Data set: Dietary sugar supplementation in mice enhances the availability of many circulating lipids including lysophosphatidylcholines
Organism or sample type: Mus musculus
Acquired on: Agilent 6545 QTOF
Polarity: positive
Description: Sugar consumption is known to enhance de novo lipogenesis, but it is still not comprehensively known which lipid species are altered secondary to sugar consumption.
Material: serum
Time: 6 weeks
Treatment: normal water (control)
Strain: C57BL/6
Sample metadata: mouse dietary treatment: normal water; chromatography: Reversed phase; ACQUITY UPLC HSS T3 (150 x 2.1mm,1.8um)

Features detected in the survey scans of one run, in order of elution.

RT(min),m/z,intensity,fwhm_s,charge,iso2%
1.40,701.4,6.3e2,4,-,-
1.40,222.2,4.8e2,2,-,-
1.40,526.9,3.1e2,2,-,-
1.40,348.2,3.0e2,3,-,-
1.40,296.2,3.0e2,6,-,-
1.40,385.2,2.8e2,3,-,-
1.41,318.2,8.4e2,6,-,-
1.41,657.4,8.2e2,5,1,-
1.41,162.1,7.7e2,5,-,-
1.41,194.2,6.5e2,2,-,-
1.41,416.3,5.8e2,7,-,-
1.41,225.2,5.5e2,8,-,-
1.41,555.3,4.2e2,5,-,-
1.42,176.1,1.5e3,5,-,-
1.42,183.1,1.3e3,4,-,-
1.42,374.2,7.9e2,7,-,-
1.42,206.2,7.8e2,2,-,-
1.42,511.3,7.7e2,4,-,-
1.42,249.1,7.1e2,5,-,-
1.42,211.1,6.3e2,7,-,-
1.42,210.1,5.6e2,9,-,-
1.42,179.2,3.0e2,3,-,-
1.43,423.2,1.1e3,5,-,-
1.43,220.1,9.2e2,4,-,-
1.43,155.1,8.7e2,5,-,-
1.43,165.1,8.5e2,5,-,-
1.43,541.3,5.0e2,3,-,-
1.43,176.1,4.2e2,3,-,-
1.43,425.2,3.6e2,5,-,-
1.44,384.8,1.7e3,3,-,-
1.44,415.3,1.5e3,5,-,-
1.44,379.2,1.4e3,6,-,-
1.44,188.1,1.4e3,9,-,-
1.44,385.3,9.6e2,3,-,-
1.44,271.0,7.8e2,3,-,-
1.44,768.5,5.3e2,3,-,-
1.44,460.3,4.1e2,3,-,-
1.44,252.1,3.8e2,8,-,-
1.44,578.4,2.9e2,3,-,-
1.44,499.4,2.5e2,3,-,-
1.45,216.1,1.5e3,3,-,-
1.45,247.1,1.3e3,4,-,-
1.45,453.2,1.1e3,4,-,-
1.45,156.0,8.0e2,7,-,-
1.45,497.2,7.7e2,3,-,-
1.45,418.3,7.6e2,6,-,-
1.45,315.0,5.6e2,2,-,-
1.45,240.1,4.8e2,11,-,-
1.45,244.2,4.2e2,2,-,-
1.45,534.3,3.4e2,3,-,-
1.45,155.1,1.7e3,3,-,-
1.45,409.2,1.6e3,3,-,-
1.45,190.1,1.6e3,3,-,-
1.45,156.1,1.1e3,2,-,-
1.45,172.1,9.4e2,4,-,-
1.45,230.2,5.9e2,7,-,-
1.45,347.2,5.8e2,5,-,-
1.45,221.1,5.6e2,5,-,-
1.45,186.1,5.6e2,3,-,-
1.45,363.2,4.8e2,3,-,-
1.45,490.3,4.5e2,5,-,-
1.45,377.2,4.2e2,6,-,-
1.45,201.1,3.4e2,2,-,-
1.46,275.1,1.1e3,4,-,-
1.46,402.3,8.9e2,7,-,-
1.46,446.3,6.6e2,5,-,-
1.46,333.1,6.4e2,4,-,-
1.46,163.1,4.3e2,16,-,-
1.46,260.2,4.2e2,2,-,-
1.47,191.1,1.8e3,10,-,-
1.47,245.1,1.3e3,4,-,-
1.47,185.1,1.2e3,4,-,-
1.47,289.1,1.0e3,3,-,-
1.47,233.1,8.3e2,3,-,-
1.47,386.2,5.2e2,5,-,-
1.47,232.1,4.0e2,10,-,-
1.48,231.1,1.1e3,6,-,-
1.48,297.2,9.6e2,6,-,-
1.48,319.2,9.1e2,4,-,-
1.48,358.2,8.2e2,7,-,-
1.48,253.2,6.7e2,6,-,-
1.48,303.1,6.7e2,4,-,-
1.48,246.1,5.9e2,4,-,-
1.48,209.1,5.6e2,16,-,-
1.48,267.1,5.4e2,3,-,-
1.48,233.1,5.4e2,3,-,-
1.48,342.2,4.8e2,7,-,-
1.49,430.3,4.9e2,9,-,-
1.49,273.1,3.1e2,3,-,-
1.50,264.9,7.4e2,7,-,-
1.50,203.1,7.0e2,4,-,-
1.50,319.2,4.0e2,3,-,-
1.51,462.8,6.7e2,9,-,-
1.51,314.2,5.2e2,7,-,-
1.51,467.3,4.5e2,2,-,-
1.51,391.8,3.7e2,2,-,-
1.52,289.2,8.1e2,6,-,-
1.53,300.7,7.4e2,4,-,-
1.53,245.1,6.8e2,9,-,-
1.53,250.2,5.2e2,5,-,-
1.53,434.8,4.7e2,3,-,-
1.53,416.3,3.3e2,5,-,-
1.54,384.2,5.9e2,4,-,-
1.54,504.3,5.8e2,5,-,-
1.54,186.2,5.8e2,2,-,-
1.54,223.1,5.2e2,12,-,-
1.54,191.1,5.0e2,3,-,-
1.54,330.2,4.5e2,3,-,-
1.54,428.3,4.4e2,9,-,-
1.54,227.1,3.4e2,4,-,-
1.54,302.2,3.2e2,3,-,-
1.54,311.2,2.8e2,4,-,-
1.55,209.2,1.7e3,2,-,-
1.55,215.1,1.6e3,2,-,-
1.55,236.2,8.1e2,4,-,-
1.55,340.2,7.8e2,4,-,-
1.55,177.1,5.6e2,5,-,-
1.55,567.4,5.1e2,3,-,-
1.55,430.3,4.3e2,3,-,-
1.55,233.2,4.2e2,5,-,-
1.55,325.2,3.9e2,5,-,-
1.55,660.8,3.9e2,6,-,-
1.55,347.2,3.2e2,7,-,-
1.55,386.3,2.9e2,5,-,-
1.55,242.9,1.0e3,12,-,-
1.55,440.9,1.0e3,18,-,-
1.55,1051.7,9.8e2,3,1,-
1.55,351.6,9.3e2,4,-,-
1.55,206.2,4.7e2,4,-,-
1.55,444.3,3.8e2,7,-,-
1.55,312.2,3.4e2,5,-,-
1.55,400.3,3.4e2,6,-,-
1.55,682.8,3.3e2,4,-,-
1.55,836.8,3.1e2,3,-,-
1.55,250.2,2.8e2,4,-,-
1.55,164.1,2.4e2,3,-,-
1.56,351.2,1.5e3,4,-,-
1.56,202.2,6.2e2,7,-,-
1.56,576.4,5.4e2,7,-,-
1.56,356.2,4.9e2,6,-,-
1.56,334.7,3.8e2,4,-,-
1.56,328.2,3.4e2,3,-,-
1.57,576.9,4.1e2,3,-,-
1.57,273.1,4.0e2,5,-,-
1.57,223.1,3.4e2,6,-,-
1.58,197.1,7.2e2,2,-,-
1.58,331.2,4.0e2,4,-,-
1.58,259.2,2.9e2,2,-,-
1.59,204.2,6.3e2,5,-,-
1.59,320.2,5.0e2,7,-,-
1.59,638.8,5.0e2,21,-,-
1.59,167.2,4.3e2,7,-,-
1.59,175.1,3.8e2,3,-,-
1.59,295.2,3.4e2,7,-,-
1.60,238.1,1.7e3,6,-,-
1.60,216.1,7.9e2,9,-,-
1.60,169.1,4.5e2,7,-,-
1.60,237.0,4.3e2,10,-,-
1.60,230.2,4.1e2,4,-,-
1.60,456.8,3.2e2,8,-,-
1.60,389.2,2.9e2,2,-,-
1.60,156.1,2.7e2,3,-,-
1.60,237.1,9.1e2,6,-,-
1.60,179.1,4.8e2,8,-,-
1.60,814.8,4.7e2,11,-,-
1.60,329.2,4.4e2,7,-,-
1.60,252.2,4.2e2,3,-,-
1.60,265.1,4.2e2,9,-,-
1.60,267.2,3.8e2,7,-,-
1.60,303.2,3.5e2,5,-,-
1.60,205.1,3.5e2,7,-,-
1.60,255.2,3.4e2,7,-,-
1.60,472.3,3.3e2,6,-,-
1.60,208.1,3.0e2,3,-,-
1.60,700.4,2.3e2,4,-,-
1.61,287.1,1.1e3,6,-,-
1.61,211.1,1.1e3,9,-,-
1.61,345.2,8.9e2,3,-,-
1.61,251.2,5.9e2,3,-,-
1.61,670.4,5.2e2,5,-,-
1.61,158.1,5.1e2,5,-,-
1.61,434.9,3.2e2,7,-,-
1.61,892.5,2.7e2,9,-,-
1.61,264.2,2.6e2,2,-,-
1.62,309.2,1.5e3,3,-,-
1.62,197.1,9.2e2,5,-,-
1.62,184.2,8.2e2,6,-,-
1.62,616.8,7.1e2,23,-,-
1.62,212.2,5.2e2,2,-,-
1.62,278.2,4.4e2,9,-,-
1.63,257.1,1.3e3,8,-,-
1.63,251.1,1.1e3,7,-,-
1.63,792.8,7.5e2,23,-,-
1.63,151.1,5.6e2,8,-,-
1.63,323.2,4.6e2,5,-,-
1.63,400.3,4.2e2,4,-,-
1.63,848.5,3.8e2,8,-,-
1.63,198.2,3.8e2,4,-,-
1.63,488.3,3.7e2,4,-,-
1.63,570.3,3.5e2,2,-,-
